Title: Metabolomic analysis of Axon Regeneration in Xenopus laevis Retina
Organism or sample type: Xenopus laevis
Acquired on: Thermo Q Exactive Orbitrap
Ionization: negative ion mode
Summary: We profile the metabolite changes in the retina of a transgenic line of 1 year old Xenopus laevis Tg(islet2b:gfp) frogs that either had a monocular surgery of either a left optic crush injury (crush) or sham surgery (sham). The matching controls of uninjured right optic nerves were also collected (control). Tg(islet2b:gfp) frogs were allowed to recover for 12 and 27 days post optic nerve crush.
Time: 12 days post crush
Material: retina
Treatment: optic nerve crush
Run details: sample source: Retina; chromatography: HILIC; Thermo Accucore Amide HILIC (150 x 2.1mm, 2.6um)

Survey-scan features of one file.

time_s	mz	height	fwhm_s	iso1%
144	172.064	2.5e4	10	-
144	127.014	1.7e4	8	-
145	208.786	2.3e5	6	-
145	271.744	1.9e5	9	-
145	214.880	1.9e5	7	-
146	180.899	1.2e5	12	-
146	166.832	6.8e4	6	-
146	168.989	5.5e4	16	-
146	144.894	5.4e4	10	-
146	231.931	4.8e4	8	-
146	290.755	3.7e4	6	-
149	75.007	2.0e5	8	-
150	108.934	4.8e4	7	-
151	157.872	4.4e5	5	-
151	123.901	3.3e5	13	-
151	157.870	2.3e5	7	-
151	118.013	2.2e5	9	-
151	159.868	1.9e5	8	-
151	372.130	1.2e5	14	-
151	264.135	8.2e4	9	-
151	236.087	5.2e4	14	-
152	789.406	1.5e5	13	-
152	87.713	1.3e5	38	-
152	90.910	7.3e4	4	-
153	90.991	4.0e5	7	-
153	87.713	1.5e5	13	-
153	336.078	7.7e4	15	-
155	239.760	2.4e5	14	-
155	243.755	2.3e5	12	-
155	172.091	2.2e5	5	-
156	835.511	1.9e5	20	-
156	789.432	1.4e5	35	-
156	83.024	6.8e4	10	-
157	131.034	3.2e5	58	-
157	156.056	1.5e5	9	-
157	87.711	1.0e5	10	-
157	245.752	9.6e4	15	-
157	178.977	9.2e4	16	-
157	90.518	8.5e4	10	-
157	191.000	8.2e4	9	-
